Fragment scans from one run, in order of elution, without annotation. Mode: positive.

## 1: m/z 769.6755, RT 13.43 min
       idx         MZ  rel. int.
         1   769.6719       1.00
         2   766.1610       0.18
         3   264.2693       0.16
         4   214.9878       0.15
         5   213.0014       0.18
         6   197.0102       0.42
         7   194.9959       0.58
         8   180.9946       0.17
         9   179.0017       0.61
        10   164.9846       0.42

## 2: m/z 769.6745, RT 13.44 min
       idx         MZ  rel. int.
         1   769.6746       1.00
         2   214.9841       0.14
         3   213.0023       0.14
         4   210.9948       0.17
         5   197.0101       0.21
         6   196.9779       0.14
         7   194.9948       0.32
         8   180.0028       0.27
         9   179.0015       0.54
        10   164.9852       0.23

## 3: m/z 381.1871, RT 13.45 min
       idx         MZ  rel. int.
         1   381.1862       1.00
         2   379.2401       0.19
         3   379.1738       0.31
         4   307.1564       0.15
         5   293.1746       0.19
         6   237.1099       0.20
         7   209.0785       0.20
         8   195.0924       0.15
         9   181.0844       0.23
        10   163.0732       0.19

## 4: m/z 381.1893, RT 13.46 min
       idx         MZ  rel. int.
         1   381.1837       0.57
         2   379.2836       0.20
         3   379.2431       0.26
         4   379.1733       1.00
         5   379.1243       0.25
         6   354.7379       0.21
         7   207.0978       0.38
         8   193.0826       0.31
         9   181.0815       0.25
        10   137.0584       0.26

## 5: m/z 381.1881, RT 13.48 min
       idx         MZ  rel. int.
         1   381.1903       1.00
         2   379.2488       0.19
         3   379.1814       0.52
         4   321.1701       0.25
         5   223.0909       0.26
         6   195.1002       0.23
         7   193.0840       0.20
         8   179.1054       0.24
         9   165.0595       0.17
        10   123.0423       0.30

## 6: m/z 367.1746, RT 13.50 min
       idx         MZ  rel. int.
         1   367.1718       1.00
         2   365.1625       0.44
         3   237.1113       0.84
         4   181.0831       0.27
         5   179.0639       0.22
         6   177.0908       0.27
         7   137.0620       0.50
         8   135.0814       0.24
         9   123.0419       0.43
        10   121.0619       0.26

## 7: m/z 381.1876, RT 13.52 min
       idx         MZ  rel. int.
         1   381.1897       1.00
         2   379.2943       0.12
         3   379.2466       0.15
         4   379.2124       0.38
         5   379.1757       0.18
         6   311.1328       0.12
         7   295.1456       0.18
         8   275.1611       0.12
         9   209.0800       0.34
        10   123.0426       0.26

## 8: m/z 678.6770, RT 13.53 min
       idx         MZ  rel. int.
         1   678.6825       0.61
         2   676.6578       0.35
         3   675.5353       0.16
         4   396.4294       0.16
         5   292.3015       0.30
         6   282.2833       0.36
         7   278.2851       0.18
         8   264.2699       1.00
         9   250.2519       0.17
        10   123.0796       0.13

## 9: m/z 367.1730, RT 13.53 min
       idx         MZ  rel. int.
         1   367.1756       1.00
         2   365.1924       0.61
         3   365.1652       0.28
         4   365.1323       0.15
         5   293.1394       0.15
         6   239.0933       0.14
         7   237.1082       0.48
         8   177.0894       0.14
         9   137.0535       0.20
        10   123.0409       0.13

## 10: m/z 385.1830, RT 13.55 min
       idx         MZ  rel. int.
         1   385.1830       1.00
         2   383.2742       0.12
         3   383.1721       0.50
         4   311.1390       0.14
         5   255.1197       0.14
         6   237.1050       0.12
         7   197.0855       0.13
         8   137.0589       0.25
         9   125.0208       0.19
        10   123.0414       0.40

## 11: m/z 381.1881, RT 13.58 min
       idx         MZ  rel. int.
         1   381.1902       1.00
         2   379.2465       0.14
         3   379.2078       0.17
         4   379.1702       0.13
         5   251.1212       0.17
         6   193.0843       0.13
         7   191.0671       0.15
         8   177.0892       0.17
         9   137.0596       0.12
        10   123.0397       0.31

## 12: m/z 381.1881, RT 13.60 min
       idx         MZ  rel. int.
         1   381.1897       1.00
         2   379.2079       0.26
         3   379.1675       0.35
         4   313.1566       0.17
         5   235.1340       0.19
         6   223.0989       0.19
         7   209.0788       0.32
         8   179.1048       0.16
         9   177.0896       0.16
        10   136.0496       0.16

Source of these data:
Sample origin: Citrus sinensis
Mass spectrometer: maXis 4G
Preparation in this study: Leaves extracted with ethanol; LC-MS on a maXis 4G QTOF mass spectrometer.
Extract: ethanol
Method: maXis 4G LC-MS
Material: leaf
Study: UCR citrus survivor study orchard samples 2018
